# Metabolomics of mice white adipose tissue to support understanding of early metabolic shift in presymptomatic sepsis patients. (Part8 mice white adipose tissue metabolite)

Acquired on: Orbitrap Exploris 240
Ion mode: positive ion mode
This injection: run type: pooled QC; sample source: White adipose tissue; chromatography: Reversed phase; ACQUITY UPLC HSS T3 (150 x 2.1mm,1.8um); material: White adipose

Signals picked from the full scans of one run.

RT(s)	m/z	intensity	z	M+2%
111	177.087	7.3e4	-	-
112	122.071	3.3e5	-	-
112	104.071	3.1e5	-	-
112	144.048	1.3e5	-	-
112	159.013	1.1e5	-	-
112	101.060	7.4e4	-	-
113	256.275	5.7e5	-	-
113	325.043	4.7e5	-	-
113	167.091	4.0e5	1	-
113	140.143	2.8e5	-	-
113	173.165	1.8e5	-	-
113	282.290	1.3e5	-	-
113	395.411	1.2e5	-	-
113	97.028	1.1e5	-	-
113	114.066	8.0e4	-	-
113	245.113	7.2e4	-	-
114	267.137	3.7e5	-	-
114	88.076	2.4e5	-	-
114	431.819	7.6e4	1	26
115	205.118	3.1e5	-	-
115	134.081	1.9e5	-	-
115	246.156	9.2e4	-	-
115	274.187	4.7e5	1	-
115	114.091	2.5e5	-	-
115	131.118	1.9e5	-	-
115	185.128	8.8e4	-	-
116	116.071	8.4e5	1	-
116	130.050	7.7e5	1	-
116	84.044	4.6e5	1	-
116	132.958	2.8e5	-	-
116	177.039	8.2e4	-	-
117	76.039	9.6e4	-	-
117	173.092	7.9e4	-	-
117	145.050	3.0e5	1	-
117	246.181	8.0e4	-	-
118	180.087	2.7e5	1	-
118	85.028	1.5e5	-	-
118	163.060	1.1e5	-	-
118	233.042	7.2e4	-	-
119	223.148	8.7e4	-	-
120	212.139	1.0e5	-	-
120	205.100	6.5e5	1	-
120	130.086	2.3e5	-	-
120	150.969	1.7e5	-	-
120	79.956	1.0e5	-	-
120	104.963	7.9e4	-	-
121	231.170	1.4e5	-	-
122	388.231	1.1e5	-	-
122	233.149	7.0e4	-	-
122	281.899	7.0e4	-	-
124	162.076	5.7e5	-	-
124	144.066	4.0e5	1	-
125	189.073	2.7e5	1	-
125	115.050	8.6e4	-	-
126	190.964	5.5e5	1	-
126	308.899	1.7e5	1	12
126	162.969	1.4e5	-	-
126	144.958	1.0e5	-	-
126	307.915	8.3e4	-	-
127	89.964	6.7e5	-	-
127	233.113	2.5e5	1	-
129	146.118	4.9e5	1	-
129	161.131	8.1e4	-	-
130	176.984	1.3e5	-	-
130	88.076	2.2e5	-	-
130	313.310	2.1e5	-	-
130	189.123	9.3e4	-	-
132	219.134	2.4e5	1	-
134	88.076	2.3e5	-	-
134	141.959	1.9e5	-	-
134	123.055	1.7e5	-	-
134	159.969	8.2e4	-	-
135	112.051	2.5e5	-	-
135	185.185	8.4e4	-	-
138	158.118	5.5e5	1	-
138	186.112	9.7e4	-	-
140	133.032	6.9e5	1	4
140	104.053	4.6e5	1	5
140	249.983	9.0e4	-	-
142	114.091	2.0e5	-	-
144	274.187	1.5e5	1	-
147	114.091	2.1e5	-	-
147	205.121	1.3e5	-	-
148	145.049	4.0e5	1	-
148	85.028	3.2e5	-	-
148	179.048	1.1e5	-	-
149	362.010	1.4e5	-	-
149	161.092	9.4e4	-	-
149	114.066	7.8e4	-	-
150	88.076	2.2e5	-	-
151	192.159	9.3e4	-	-
158	84.044	3.8e5	1	-
161	86.096	2.6e5	1	-
164	260.197	1.5e5	1	-
164	229.155	1.8e5	1	-
167	462.825	1.4e5	1	-
167	79.956	1.1e5	-	-
169	124.039	2.0e5	-	-
170	146.092	3.4e5	1	-
171	133.050	1.1e5	-	-
171	187.058	1.0e5	-	-
171	150.076	7.8e4	-	-
172	89.964	7.8e5	-	-
176	192.159	1.8e5	1	-
182	135.969	4.4e5	-	-
183	247.129	1.9e5	1	-
185	189.123	3.0e5	1	-
187	204.087	2.5e5	1	-
187	186.076	1.0e5	-	-
190	212.113	8.5e4	-	-
196	306.159	9.6e4	-	-
200	487.178	2.9e5	1	-
200	139.050	2.6e5	-	-
200	266.075	1.1e5	-	-
200	318.792	7.4e4	-	-
202	467.801	8.3e4	-	-
210	246.145	7.1e4	-	-
212	152.057	1.6e5	-	-
213	175.108	8.4e4	-	-
214	89.060	1.7e5	-	-
214	107.070	2.8e5	1	-
215	119.959	1.3e5	-	-
216	134.961	9.7e4	-	-
216	281.899	9.3e4	-	-
217	484.828	1.3e5	-	-
220	136.953	7.2e4	-	-
221	136.062	4.1e5	1	-
221	137.970	8.4e4	-	-
221	90.948	8.1e4	-	-
222	264.873	3.5e5	-	-
222	263.889	2.7e5	-	-
223	282.883	1.3e5	-	-
225	257.247	1.5e5	-	-
225	186.058	1.1e5	-	-
226	246.145	8.4e4	1	-
227	87.044	7.7e4	-	-
230	99.080	1.6e5	1	-
230	232.027	1.2e5	-	-
230	69.070	7.2e4	-	-
235	218.139	4.4e5	1	-
235	176.972	2.2e5	-	-
235	252.897	8.1e4	-	-
236	89.964	7.4e5	-	-
236	114.091	1.8e5	-	-
239	97.162	1.5e5	-	-
239	375.235	9.7e4	1	-
241	337.241	1.5e5	1	17
241	383.247	1.4e5	-	-
241	618.548	1.3e5	1	-
241	164.147	9.6e4	-	-
241	359.041	8.3e4	-	-
241	531.815	7.5e4	-	-
242	242.089	7.1e5	1	9
242	73.969	3.3e5	-	-
242	477.391	3.3e5	1	8
242	382.239	1.3e5	-	-
242	476.385	1.1e5	-	-
242	532.318	1.1e5	2	-
242	287.087	9.3e4	-	-
243	241.083	1.2e5	-	-
243	189.123	9.2e4	-	-
243	360.025	7.4e4	-	-
243	140.152	3.5e5	-	-
243	94.147	1.9e5	-	-
247	150.055	4.0e5	1	-
247	168.066	3.9e5	1	-
247	252.144	9.7e4	1	-
248	484.828	9.5e4	1	-
248	462.825	8.6e4	-	-
248	79.956	8.3e4	-	-
248	86.096	7.6e5	-	-
249	162.956	2.3e5	-	-
250	87.100	1.7e5	-	-
250	163.940	9.4e4	-	-
251	345.224	1.5e5	1	-
252	232.027	3.0e5	1	11
253	221.096	9.4e4	-	-
253	103.050	7.5e4	-	-
255	254.139	1.1e5	-	-
255	119.959	1.9e5	-	-
255	219.134	1.4e5	-	-
255	143.118	8.5e4	-	-
256	138.043	5.2e5	1	-
256	132.958	3.7e5	-	-
257	335.006	6.6e5	1	45
257	295.066	5.5e5	-	-
257	175.002	3.0e5	-	-
257	90.055	1.8e5	-	-
257	236.971	1.1e5	-	-
257	132.065	7.7e4	-	-
258	73.969	3.0e5	-	-
258	88.076	2.4e5	-	-
258	118.966	1.9e5	-	-
258	225.126	9.5e4	-	-
258	288.203	2.1e5	-	-
258	148.977	2.0e5	-	-
259	215.994	1.8e5	-	-
259	217.992	9.1e4	-	-
259	363.790	7.0e4	-	-
260	132.958	4.2e5	-	-
